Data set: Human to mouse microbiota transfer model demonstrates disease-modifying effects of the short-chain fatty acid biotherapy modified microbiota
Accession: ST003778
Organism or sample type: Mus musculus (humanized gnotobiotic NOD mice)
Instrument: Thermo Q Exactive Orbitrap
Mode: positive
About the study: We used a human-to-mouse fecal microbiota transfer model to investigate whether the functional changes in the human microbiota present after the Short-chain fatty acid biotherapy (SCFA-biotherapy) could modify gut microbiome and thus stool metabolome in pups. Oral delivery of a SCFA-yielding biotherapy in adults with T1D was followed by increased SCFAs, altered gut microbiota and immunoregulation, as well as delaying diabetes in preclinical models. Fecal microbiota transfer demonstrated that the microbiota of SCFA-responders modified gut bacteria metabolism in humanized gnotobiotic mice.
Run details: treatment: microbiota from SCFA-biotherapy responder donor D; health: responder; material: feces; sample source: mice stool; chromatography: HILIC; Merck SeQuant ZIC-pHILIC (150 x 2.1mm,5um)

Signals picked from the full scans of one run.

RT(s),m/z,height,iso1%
613,341.1721,1.3e6,-
613,253.1303,1.1e6,-
614,454.1942,2.0e6,-
615,350.1824,1.6e6,-
615,243.1067,1.6e6,-
615,197.1013,1.3e6,-
615,277.1400,1.2e6,-
616,296.1499,4.7e6,-
616,204.0078,1.4e6,-
617,113.0479,2.8e6,-
617,275.1970,2.4e6,-
617,247.0799,1.8e6,-
617,454.1632,1.6e6,-
617,431.2130,1.4e6,-
617,514.1608,1.2e6,-
617,453.1954,1.2e6,-
617,542.2569,1.1e6,-
618,319.1512,2.3e6,-
618,452.1651,2.1e6,-
618,176.0182,2.0e6,-
618,291.1556,1.6e6,-
618,238.0942,1.2e6,-
618,175.0259,3.3e6,-
618,204.0509,3.2e6,-
618,565.1562,2.8e6,-
618,306.1185,1.5e6,-
618,377.1018,1.4e6,-
618,224.1283,1.4e6,-
618,184.1087,1.3e6,-
618,204.1591,1.2e6,-
619,453.1600,5.6e6,-
619,218.0928,2.7e6,-
619,541.1563,2.2e6,-
619,430.1825,2.2e6,-
619,266.1869,1.7e6,-
619,416.1565,1.5e6,-
619,349.1479,1.3e6,-
619,344.1646,1.3e6,-
619,233.0662,1.2e6,-
620,309.1445,3.5e6,-
620,447.2166,2.5e6,-
620,432.1817,2.3e6,-
620,276.1079,2.1e6,-
620,358.1976,1.7e6,-
620,204.0137,1.7e6,-
620,192.1236,1.4e6,-
620,442.2286,1.4e6,-
620,536.1962,1.3e6,-
620,491.2518,1.1e6,-
621,222.0879,3.5e6,-
621,196.0045,2.4e6,-
621,266.1749,1.4e6,-
621,294.0961,1.3e6,-
621,401.1133,1.2e6,-
621,376.1715,1.1e6,-
622,325.1391,4.3e6,-
622,318.1668,4.0e6,-
622,178.0614,3.8e6,-
622,366.1398,3.2e6,-
622,223.0721,3.1e6,-
622,231.0977,2.4e6,-
622,328.1250,2.0e6,-
622,304.1201,2.0e6,-
622,312.1564,1.9e6,-
622,399.0837,1.8e6,-
622,199.0716,1.6e6,-
622,371.1579,1.4e6,-
622,173.0925,1.4e6,-
622,216.1344,1.2e6,-
623,167.5995,3.3e6,-
623,572.1508,2.1e6,-
623,305.1167,1.7e6,-
623,310.1768,1.5e6,-
623,251.1396,1.1e6,-
624,212.1040,4.3e6,-
624,181.0975,1.6e6,-
624,218.0486,1.5e6,-
624,401.2029,1.2e6,-
625,398.1450,2.1e6,-
625,221.0926,1.6e6,-
625,248.1028,1.6e6,-
625,204.0058,1.1e6,-
626,243.6559,1.4e6,-
626,172.0609,1.2e6,-
626,317.1337,1.1e6,-
627,348.1449,4.5e6,-
627,323.1238,3.3e6,-
627,165.0762,2.3e6,-
627,138.0188,2.2e6,-
627,329.1469,2.2e6,-
627,334.1913,1.7e6,-
627,392.1379,1.4e6,-
627,300.1201,1.3e6,-
627,415.1824,1.3e6,-
627,330.1676,1.1e6,-
627,351.1556,1.1e6,-
628,132.0658,2.5e6,-
628,232.1297,2.3e6,-
628,179.0821,1.5e6,-
628,243.0973,1.1e6,-
